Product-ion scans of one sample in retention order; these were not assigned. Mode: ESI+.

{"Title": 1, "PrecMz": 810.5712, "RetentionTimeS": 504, "mz": [184.075, 201.038, 202.044, 203.052, 295.115, 312.120, 313.127, 330.155, 348.285, 349.289, 414.264, 418.321, 432.340, 582.363, 610.386, 640.407, 664.401, 810.569], "intensity": [100, 84, 33, 79, 24, 28, 41, 28, 49, 32, 22, 46, 48, 23, 29, 34, 34, 86]}

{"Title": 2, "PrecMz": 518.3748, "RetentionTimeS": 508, "mz": [131.091, 139.080, 189.090, 218.240, 249.069, 270.313, 305.092, 305.128, 306.132, 361.192, 362.194, 363.196, 417.253, 418.258, 419.254, 473.319, 474.331], "intensity": [2, 2, 4, 2, 7, 2, 3, 35, 6, 100, 19, 3, 48, 9, 2, 9, 5]}

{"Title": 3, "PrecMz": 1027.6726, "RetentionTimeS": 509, "mz": [335.221, 565.645, 573.354, 599.343, 629.370, 669.393, 683.434, 699.449, 717.445, 741.454, 755.467, 757.482, 781.483, 869.578, 939.584, 941.591, 942.604, 1027.672], "intensity": [38, 30, 29, 28, 45, 44, 41, 34, 38, 28, 37, 56, 55, 64, 58, 61, 30, 100]}

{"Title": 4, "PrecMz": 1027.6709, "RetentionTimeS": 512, "mz": [333.200, 335.218, 536.614, 537.612, 589.340, 613.341, 629.373, 643.384, 669.396, 741.454, 741.483, 753.466, 755.463, 757.482, 939.576, 940.586, 941.597, 1027.677], "intensity": [30, 29, 100, 33, 23, 25, 25, 19, 25, 22, 23, 19, 17, 21, 41, 18, 22, 50]}

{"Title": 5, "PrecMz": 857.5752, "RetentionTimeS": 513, "mz": [265.141, 377.232, 411.362, 457.255, 545.342, 599.360, 617.361, 618.369, 629.370, 640.395, 656.461, 657.396, 681.396, 682.404, 751.469, 769.488, 770.488, 857.571], "intensity": [20, 18, 25, 20, 27, 19, 43, 19, 19, 26, 18, 25, 39, 18, 39, 100, 52, 32]}

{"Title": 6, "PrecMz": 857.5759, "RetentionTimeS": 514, "mz": [181.049, 335.217, 411.362, 417.224, 545.351, 587.357, 600.362, 617.365, 618.369, 641.368, 656.455, 711.442, 729.458, 730.458, 751.468, 769.494, 770.487, 857.577], "intensity": [28, 27, 36, 26, 24, 29, 33, 69, 27, 89, 29, 30, 80, 29, 31, 100, 51, 52]}

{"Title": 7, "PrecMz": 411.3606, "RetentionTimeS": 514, "mz": [105.072, 107.087, 109.102, 133.103, 145.099, 147.116, 157.103, 159.118, 173.131, 187.148, 199.147, 225.163, 352.392, 353.397, 393.348, 394.440, 395.363, 395.442], "intensity": [6, 6, 6, 6, 9, 11, 8, 13, 10, 6, 6, 5, 52, 20, 5, 100, 5, 21]}

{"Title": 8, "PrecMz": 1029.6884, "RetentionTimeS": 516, "mz": [333.203, 335.218, 597.375, 669.398, 739.475, 757.474, 769.492, 781.485, 795.506, 853.506, 854.511, 907.594, 923.591, 924.591, 941.602, 942.605, 943.604, 1029.688], "intensity": [12, 23, 11, 17, 11, 15, 16, 12, 15, 47, 22, 16, 23, 11, 100, 58, 19, 72]}

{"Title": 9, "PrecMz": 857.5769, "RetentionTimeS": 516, "mz": [275.201, 277.216, 417.222, 429.371, 430.374, 545.333, 587.359, 589.337, 601.346, 617.374, 629.362, 641.371, 711.451, 727.444, 729.452, 730.452, 769.491, 857.575], "intensity": [5, 5, 6, 100, 33, 6, 6, 6, 7, 11, 7, 9, 8, 8, 16, 5, 9, 11]}

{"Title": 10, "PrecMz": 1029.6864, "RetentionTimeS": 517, "mz": [317.209, 333.203, 335.220, 445.255, 571.358, 587.357, 629.364, 739.473, 755.473, 781.489, 811.567, 853.512, 854.512, 923.589, 941.597, 942.601, 943.603, 1029.685], "intensity": [21, 31, 28, 19, 19, 19, 20, 20, 31, 26, 23, 43, 27, 24, 96, 66, 19, 100]}

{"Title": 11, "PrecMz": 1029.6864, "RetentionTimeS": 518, "mz": [629.366, 643.381, 669.397, 683.442, 739.477, 755.471, 757.486, 781.487, 782.489, 795.501, 853.507, 854.510, 869.573, 923.586, 941.597, 942.600, 943.601, 1029.684], "intensity": [20, 14, 22, 14, 15, 16, 15, 35, 14, 19, 33, 20, 14, 18, 100, 59, 18, 79]}

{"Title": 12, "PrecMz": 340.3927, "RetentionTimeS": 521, "mz": [97.100, 98.099, 111.102, 123.116, 185.112, 206.199, 233.149, 282.193, 284.288, 297.133, 312.330, 338.342, 340.393], "intensity": [1, 1, 1, 1, 1, 1, 1, 1, 1, 1, 1, 22, 100]}

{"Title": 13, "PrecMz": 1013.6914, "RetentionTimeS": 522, "mz": [335.223, 701.455, 741.479, 773.478, 795.503, 796.516, 797.485, 837.513, 853.585, 867.565, 867.607, 885.573, 907.585, 923.585, 925.601, 926.606, 1011.680, 1013.685], "intensity": [26, 22, 35, 18, 26, 23, 24, 24, 27, 26, 18, 22, 19, 19, 100, 61, 22, 97]}

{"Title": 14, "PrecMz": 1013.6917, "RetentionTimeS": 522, "mz": [629.365, 701.462, 739.489, 741.492, 757.483, 765.488, 781.489, 797.481, 835.574, 837.506, 851.572, 853.574, 867.592, 907.599, 925.605, 926.608, 927.608, 1013.692], "intensity": [19, 26, 19, 39, 18, 20, 19, 16, 20, 20, 22, 24, 26, 23, 100, 61, 17, 94]}

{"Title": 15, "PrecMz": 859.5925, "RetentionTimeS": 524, "mz": [181.048, 195.098, 365.161, 377.234, 405.227, 433.254, 505.277, 577.335, 589.369, 617.361, 641.364, 642.373, 711.442, 729.453, 730.461, 771.497, 772.501, 859.593], "intensity": [26, 31, 26, 22, 24, 22, 25, 37, 28, 59, 79, 23, 37, 77, 24, 100, 42, 40]}

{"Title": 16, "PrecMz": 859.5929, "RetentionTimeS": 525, "mz": [335.219, 365.156, 417.227, 433.250, 536.615, 559.327, 577.338, 589.334, 617.365, 618.378, 641.364, 658.483, 711.453, 729.460, 730.455, 731.474, 771.500, 859.594], "intensity": [21, 17, 43, 16, 22, 20, 52, 31, 100, 36, 58, 18, 42, 75, 35, 36, 45, 53]}

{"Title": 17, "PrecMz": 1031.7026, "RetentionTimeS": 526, "mz": [335.219, 531.287, 547.322, 571.357, 617.372, 643.379, 699.450, 727.479, 729.453, 755.470, 769.484, 771.482, 813.584, 857.576, 943.617, 944.620, 1029.685, 1031.706], "intensity": [26, 17, 17, 19, 16, 17, 19, 17, 20, 17, 27, 18, 18, 19, 87, 62, 34, 100]}

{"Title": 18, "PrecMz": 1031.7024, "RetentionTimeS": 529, "mz": [557.347, 589.334, 629.365, 643.378, 693.395, 699.450, 741.458, 755.470, 781.490, 782.499, 783.501, 813.477, 871.591, 901.568, 903.578, 943.613, 944.615, 1031.701], "intensity": [15, 15, 31, 13, 16, 14, 24, 23, 25, 14, 20, 15, 24, 20, 14, 69, 46, 100]}

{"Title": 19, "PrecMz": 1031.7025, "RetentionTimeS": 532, "mz": [557.337, 589.341, 629.366, 641.367, 653.370, 657.400, 741.455, 742.464, 743.465, 755.470, 769.490, 773.450, 781.486, 869.580, 903.576, 904.586, 1029.685, 1031.698], "intensity": [29, 33, 64, 31, 44, 31, 84, 40, 42, 40, 45, 37, 60, 32, 68, 40, 37, 100]}

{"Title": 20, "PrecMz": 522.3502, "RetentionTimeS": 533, "mz": [183.176, 211.061, 239.248, 253.177, 257.297, 267.153, 267.275, 268.302, 270.321, 271.314, 272.291, 284.328, 296.324, 328.360, 340.392, 356.399, 365.393, 520.578], "intensity": [25, 22, 22, 24, 22, 27, 31, 38, 64, 31, 43, 26, 41, 48, 25, 25, 22, 100]}

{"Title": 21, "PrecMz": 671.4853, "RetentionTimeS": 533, "mz": [209.115, 211.059, 247.131, 303.156, 335.220, 337.269, 391.246, 418.267, 431.275, 432.282, 487.338, 531.365, 542.394, 543.395, 583.398, 584.401, 653.476, 671.485], "intensity": [19, 19, 18, 14, 19, 17, 19, 24, 53, 17, 17, 14, 37, 14, 100, 40, 17, 34]}

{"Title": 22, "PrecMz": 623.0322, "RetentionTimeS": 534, "mz": [289.943, 290.927, 331.952, 333.948, 351.959, 353.957, 393.971, 413.973, 415.972, 455.988, 457.985, 475.993, 477.988, 540.006, 541.010, 558.015, 620.705, 623.032], "intensity": [7, 5, 12, 5, 10, 5, 21, 12, 10, 17, 5, 18, 37, 82, 13, 28, 51, 100]}

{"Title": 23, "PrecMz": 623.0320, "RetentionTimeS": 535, "mz": [331.953, 351.958, 353.956, 393.969, 395.966, 413.975, 415.972, 455.989, 457.986, 475.993, 477.988, 478.983, 540.006, 541.008, 558.015, 559.015, 620.707, 623.032], "intensity": [14, 8, 7, 18, 5, 13, 13, 18, 5, 24, 42, 5, 100, 9, 34, 5, 50, 96]}

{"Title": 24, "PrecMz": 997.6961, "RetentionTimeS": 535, "mz": [335.217, 505.281, 667.459, 685.462, 727.471, 757.488, 758.480, 780.508, 796.577, 797.524, 821.522, 869.595, 891.602, 909.610, 910.612, 911.613, 979.689, 997.698], "intensity": [44, 15, 14, 18, 18, 42, 17, 19, 17, 21, 27, 16, 25, 100, 67, 21, 20, 63]}

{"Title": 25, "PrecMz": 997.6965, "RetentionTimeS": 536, "mz": [335.217, 517.342, 557.352, 685.460, 727.480, 757.484, 758.485, 781.489, 782.492, 797.514, 821.517, 851.571, 869.580, 891.597, 909.609, 910.609, 911.616, 997.698], "intensity": [40, 19, 20, 26, 21, 48, 24, 25, 20, 26, 21, 21, 37, 23, 100, 64, 19, 80]}

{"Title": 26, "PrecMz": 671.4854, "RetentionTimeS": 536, "mz": [207.099, 261.220, 263.125, 264.133, 335.152, 335.214, 337.272, 359.259, 391.203, 391.246, 431.275, 473.326, 543.364, 544.368, 545.368, 573.478, 583.392, 671.486], "intensity": [9, 3, 13, 4, 3, 4, 3, 3, 3, 4, 6, 2, 100, 29, 5, 2, 4, 3]}

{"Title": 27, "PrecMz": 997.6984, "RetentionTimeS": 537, "mz": [335.219, 557.339, 685.459, 717.450, 727.470, 740.484, 757.487, 758.490, 781.480, 782.489, 797.514, 851.557, 869.574, 870.586, 909.608, 910.613, 911.615, 997.692], "intensity": [35, 24, 17, 22, 19, 19, 47, 23, 48, 23, 22, 29, 76, 28, 100, 46, 24, 61]}

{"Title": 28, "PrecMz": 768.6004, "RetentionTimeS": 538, "mz": [144.102, 162.116, 236.150, 237.153, 456.362, 474.377, 475.383, 496.357, 512.358, 640.481, 681.519, 732.587, 734.595, 735.589, 736.593, 750.588, 751.588, 752.611], "intensity": [8, 11, 49, 14, 14, 100, 35, 21, 25, 9, 9, 12, 60, 34, 12, 70, 30, 9]}

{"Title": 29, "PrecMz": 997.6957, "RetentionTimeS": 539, "mz": [335.219, 557.347, 685.464, 717.453, 741.452, 757.484, 781.491, 819.516, 821.524, 869.579, 870.584, 891.597, 907.599, 908.599, 909.607, 910.617, 995.688, 997.694], "intensity": [48, 36, 33, 32, 48, 56, 43, 36, 48, 55, 48, 37, 56, 51, 100, 45, 57, 96]}

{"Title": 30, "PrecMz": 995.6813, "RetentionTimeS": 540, "mz": [317.207, 335.214, 445.250, 555.367, 669.401, 685.430, 739.475, 757.490, 769.474, 781.493, 849.556, 867.570, 869.574, 870.578, 907.603, 909.609, 910.604, 995.675], "intensity": [41, 60, 69, 46, 46, 43, 46, 67, 43, 58, 41, 42, 100, 58, 68, 92, 52, 67]}

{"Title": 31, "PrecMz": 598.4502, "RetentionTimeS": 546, "mz": [240.266, 296.225, 299.196, 303.230, 317.207, 318.213, 319.219, 320.226, 321.238, 322.243, 357.387, 429.329, 497.358, 594.681, 595.692, 596.624, 596.690, 598.446], "intensity": [6, 4, 5, 4, 100, 15, 6, 4, 65, 11, 5, 6, 4, 13, 38, 7, 6, 37]}

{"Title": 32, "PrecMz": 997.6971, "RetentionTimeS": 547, "mz": [335.219, 597.373, 669.394, 709.424, 733.429, 757.483, 779.505, 803.504, 804.508, 821.517, 822.522, 823.525, 891.592, 892.596, 909.604, 910.610, 911.613, 997.697], "intensity": [28, 30, 29, 21, 15, 18, 20, 28, 18, 100, 48, 18, 37, 22, 78, 45, 22, 29]}

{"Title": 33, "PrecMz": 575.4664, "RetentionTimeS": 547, "mz": [105.070, 109.103, 119.086, 123.118, 133.104, 149.132, 159.118, 161.128, 163.146, 175.148, 177.126, 231.211, 235.164, 270.312, 277.213, 279.241, 573.435, 575.460], "intensity": [22, 45, 24, 30, 24, 28, 38, 33, 21, 22, 22, 26, 21, 34, 38, 27, 35, 100]}

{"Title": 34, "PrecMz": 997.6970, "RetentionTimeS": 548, "mz": [181.047, 317.206, 335.218, 485.289, 597.374, 627.388, 645.397, 669.400, 709.430, 739.482, 757.486, 797.518, 821.518, 891.601, 892.599, 909.606, 910.613, 997.698], "intensity": [33, 42, 58, 32, 34, 33, 42, 36, 31, 37, 32, 32, 51, 38, 28, 100, 52, 68]}

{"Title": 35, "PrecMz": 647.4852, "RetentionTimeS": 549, "mz": [198.047, 209.114, 211.056, 223.129, 263.159, 277.209, 281.136, 303.162, 313.273, 391.246, 407.277, 408.278, 411.359, 518.396, 519.363, 559.393, 560.394, 647.492], "intensity": [13, 12, 20, 15, 16, 12, 15, 20, 22, 18, 48, 22, 14, 51, 27, 100, 21, 34]}

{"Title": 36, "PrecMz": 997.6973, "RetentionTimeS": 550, "mz": [335.219, 557.349, 629.365, 669.397, 670.399, 693.396, 739.474, 757.489, 763.478, 764.480, 781.486, 782.489, 821.519, 851.565, 869.574, 909.610, 910.604, 997.698], "intensity": [24, 21, 42, 57, 19, 22, 24, 26, 30, 21, 100, 49, 25, 27, 30, 61, 30, 45]}

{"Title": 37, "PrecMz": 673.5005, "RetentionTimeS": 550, "mz": [109.104, 198.051, 211.063, 247.129, 303.159, 321.167, 335.223, 339.292, 383.241, 391.244, 433.292, 489.351, 544.411, 545.394, 585.413, 586.419, 655.496, 673.509], "intensity": [13, 16, 18, 20, 17, 14, 18, 14, 16, 13, 54, 15, 23, 14, 100, 21, 13, 27]}

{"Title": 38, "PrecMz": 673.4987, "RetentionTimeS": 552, "mz": [109.103, 119.085, 173.119, 185.134, 207.103, 229.143, 317.212, 335.218, 339.286, 391.250, 433.296, 545.380, 546.380, 547.385, 573.474, 585.410, 655.488, 671.556], "intensity": [17, 12, 12, 10, 12, 15, 10, 11, 10, 10, 13, 100, 31, 11, 11, 37, 11, 10]}

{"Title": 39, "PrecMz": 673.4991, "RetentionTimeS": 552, "mz": [109.101, 155.010, 207.098, 261.214, 263.128, 339.283, 391.243, 505.353, 545.380, 546.381, 547.385, 573.491, 575.502, 577.516, 577.548, 585.408, 655.490, 673.500], "intensity": [7, 4, 15, 4, 7, 4, 7, 6, 100, 29, 10, 4, 4, 6, 5, 5, 5, 10]}

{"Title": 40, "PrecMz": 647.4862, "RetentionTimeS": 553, "mz": [163.075, 185.136, 193.119, 207.102, 220.214, 236.201, 247.129, 248.130, 277.136, 286.145, 313.278, 322.162, 335.214, 340.390, 391.247, 519.371, 520.364, 559.389], "intensity": [19, 24, 24, 41, 16, 16, 100, 21, 17, 23, 21, 26, 17, 23, 21, 40, 36, 36]}

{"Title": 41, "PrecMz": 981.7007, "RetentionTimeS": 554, "mz": [335.220, 669.471, 723.474, 741.493, 742.496, 753.486, 764.523, 780.586, 781.526, 805.519, 875.602, 876.595, 893.613, 894.620, 895.633, 963.700, 964.696, 981.707], "intensity": [25, 22, 15, 44, 21, 16, 23, 17, 36, 24, 33, 15, 100, 53, 16, 16, 17, 46]}

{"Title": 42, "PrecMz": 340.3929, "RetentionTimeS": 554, "mz": [112.120, 116.114, 139.113, 147.107, 164.043, 186.108, 193.107, 229.086, 245.179, 318.308, 338.337, 340.392], "intensity": [3, 2, 3, 2, 2, 2, 3, 2, 3, 3, 10, 100]}

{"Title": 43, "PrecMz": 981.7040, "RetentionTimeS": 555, "mz": [317.207, 319.226, 335.212, 501.357, 539.364, 629.405, 741.484, 765.498, 781.523, 805.519, 851.608, 853.572, 875.593, 876.606, 893.617, 894.619, 895.614, 981.706], "intensity": [32, 31, 37, 33, 28, 58, 67, 37, 59, 30, 28, 52, 34, 35, 100, 96, 28, 71]}

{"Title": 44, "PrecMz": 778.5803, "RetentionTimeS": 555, "mz": [145.104, 173.097, 184.077, 223.140, 277.210, 433.295, 434.314, 435.321, 449.286, 453.356, 489.353, 496.314, 689.430, 706.632, 708.635, 743.522, 775.576, 778.583], "intensity": [2, 2, 7, 2, 2, 7, 2, 6, 4, 3, 2, 2, 2, 2, 2, 2, 2, 100]}

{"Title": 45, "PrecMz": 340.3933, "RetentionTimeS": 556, "mz": [97.102, 98.092, 101.080, 107.084, 109.099, 111.102, 124.103, 256.259, 270.281, 322.350, 323.283, 338.344, 340.393], "intensity": [4, 4, 4, 3, 3, 3, 3, 2, 3, 6, 3, 11, 100]}

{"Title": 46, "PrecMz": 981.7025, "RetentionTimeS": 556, "mz": [335.220, 541.348, 669.467, 701.459, 724.484, 741.494, 742.490, 764.518, 765.491, 766.498, 835.568, 853.581, 854.585, 875.601, 891.595, 893.612, 894.610, 981.701], "intensity": [35, 29, 34, 53, 31, 94, 48, 29, 61, 40, 44, 95, 44, 34, 48, 100, 66, 78]}

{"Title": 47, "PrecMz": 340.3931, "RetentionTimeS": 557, "mz": [149.138, 164.034, 208.209, 252.276, 320.329, 322.341, 338.340, 340.394], "intensity": [4, 3, 4, 3, 3, 7, 11, 100]}

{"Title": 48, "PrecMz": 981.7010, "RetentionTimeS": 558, "mz": [317.210, 318.210, 585.364, 667.457, 725.472, 739.481, 762.502, 765.491, 833.562, 835.570, 853.582, 854.591, 873.586, 891.599, 892.596, 893.621, 979.687, 981.709], "intensity": [49, 31, 25, 30, 27, 39, 34, 29, 26, 40, 77, 45, 34, 100, 53, 54, 52, 62]}

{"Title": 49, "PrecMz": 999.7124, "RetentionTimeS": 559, "mz": [335.218, 429.261, 433.256, 505.273, 605.365, 627.390, 645.398, 727.490, 739.476, 757.490, 823.531, 824.539, 893.614, 894.613, 911.626, 912.628, 913.616, 999.715], "intensity": [31, 21, 19, 20, 20, 21, 21, 18, 18, 18, 41, 28, 32, 22, 100, 61, 20, 50]}

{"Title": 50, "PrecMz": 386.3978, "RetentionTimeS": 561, "mz": [267.264, 282.314, 283.317, 284.330, 285.335, 296.330, 298.308, 300.324, 301.327, 338.373, 368.388, 369.388, 384.442], "intensity": [2, 76, 13, 100, 13, 3, 2, 97, 17, 3, 19, 3, 3]}

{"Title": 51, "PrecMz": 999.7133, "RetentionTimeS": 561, "mz": [335.217, 629.362, 630.368, 669.399, 670.402, 699.448, 757.487, 763.474, 781.485, 782.492, 783.505, 823.530, 851.564, 869.580, 893.613, 911.625, 912.621, 999.718], "intensity": [25, 39, 18, 35, 20, 18, 19, 21, 49, 32, 19, 24, 18, 22, 29, 100, 39, 65]}

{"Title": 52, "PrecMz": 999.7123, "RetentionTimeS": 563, "mz": [405.224, 445.254, 605.364, 629.364, 645.398, 669.403, 685.464, 699.444, 717.457, 739.478, 757.488, 781.484, 783.502, 851.575, 871.598, 911.620, 912.627, 999.711], "intensity": [35, 39, 42, 64, 45, 54, 33, 36, 34, 48, 56, 38, 63, 35, 41, 97, 48, 100]}

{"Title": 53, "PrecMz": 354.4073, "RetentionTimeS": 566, "mz": [98.097, 110.101, 148.095, 187.153, 228.126, 230.147, 231.185, 284.297, 285.285, 298.315, 309.347, 327.399, 335.184, 336.369, 337.363, 352.359, 352.403, 354.407], "intensity": [1, 1, 1, 1, 1, 1, 1, 1, 1, 1, 1, 1, 1, 2, 1, 1, 1, 100]}

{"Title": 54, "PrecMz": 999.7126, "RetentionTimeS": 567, "mz": [613.335, 629.354, 669.463, 686.464, 723.467, 725.496, 741.471, 743.470, 744.473, 749.493, 837.590, 871.591, 872.597, 909.610, 910.616, 911.606, 997.705, 999.723], "intensity": [35, 33, 28, 26, 29, 43, 36, 48, 38, 30, 45, 48, 35, 66, 53, 25, 100, 50]}

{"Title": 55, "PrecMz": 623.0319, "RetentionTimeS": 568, "mz": [269.941, 289.943, 291.937, 300.285, 331.954, 333.950, 393.971, 413.976, 415.974, 455.988, 475.994, 477.987, 478.989, 540.006, 541.003, 558.016, 620.705, 623.032], "intensity": [5, 6, 8, 5, 8, 5, 20, 15, 9, 18, 18, 32, 5, 90, 10, 27, 100, 89]}

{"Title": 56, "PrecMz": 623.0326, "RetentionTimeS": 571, "mz": [204.972, 289.941, 291.942, 331.957, 351.958, 353.956, 393.970, 413.979, 415.968, 455.987, 457.985, 475.991, 477.990, 540.005, 541.010, 558.017, 620.706, 623.031], "intensity": [5, 8, 4, 8, 9, 7, 21, 9, 7, 14, 5, 12, 25, 76, 10, 23, 100, 70]}

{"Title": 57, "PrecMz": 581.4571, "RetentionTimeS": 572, "mz": [111.119, 149.132, 268.299, 282.279, 284.324, 295.297, 295.317, 296.332, 299.304, 300.326, 301.212, 301.331, 302.216, 303.220, 339.383, 426.472, 578.652, 579.659], "intensity": [7, 6, 7, 14, 7, 8, 6, 12, 5, 30, 41, 6, 5, 17, 5, 5, 100, 63]}

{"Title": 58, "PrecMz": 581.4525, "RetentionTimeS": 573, "mz": [239.248, 264.274, 265.242, 282.277, 282.311, 284.329, 297.330, 300.290, 300.325, 301.216, 301.331, 303.225, 324.365, 562.630, 564.532, 578.649, 579.626, 579.649], "intensity": [6, 9, 6, 23, 5, 6, 6, 7, 68, 19, 11, 12, 7, 6, 11, 100, 72, 69]}

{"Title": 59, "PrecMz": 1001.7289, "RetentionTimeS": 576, "mz": [389.230, 445.254, 557.333, 605.361, 629.368, 630.371, 687.477, 699.449, 717.452, 719.459, 759.502, 783.501, 784.514, 871.582, 872.590, 913.640, 914.642, 1001.735], "intensity": [35, 36, 29, 31, 76, 30, 59, 43, 46, 29, 46, 70, 36, 46, 28, 100, 59, 86]}

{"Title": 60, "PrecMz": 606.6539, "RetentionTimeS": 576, "mz": [97.065, 267.267, 282.270, 284.333, 296.330, 297.331, 299.350, 301.372, 323.330, 326.378, 328.355, 352.351, 352.390, 356.382, 590.659, 604.633, 604.685, 606.655], "intensity": [3, 4, 3, 5, 6, 3, 4, 3, 8, 4, 3, 3, 9, 4, 6, 3, 6, 100]}

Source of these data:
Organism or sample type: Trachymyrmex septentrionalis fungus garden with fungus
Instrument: maXis
Study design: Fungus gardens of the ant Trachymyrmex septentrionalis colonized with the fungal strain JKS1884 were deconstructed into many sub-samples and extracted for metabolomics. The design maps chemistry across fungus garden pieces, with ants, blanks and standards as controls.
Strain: JKS1884
Material: fungus garden
Extract: dichloromethane-methanol 2:1
Method: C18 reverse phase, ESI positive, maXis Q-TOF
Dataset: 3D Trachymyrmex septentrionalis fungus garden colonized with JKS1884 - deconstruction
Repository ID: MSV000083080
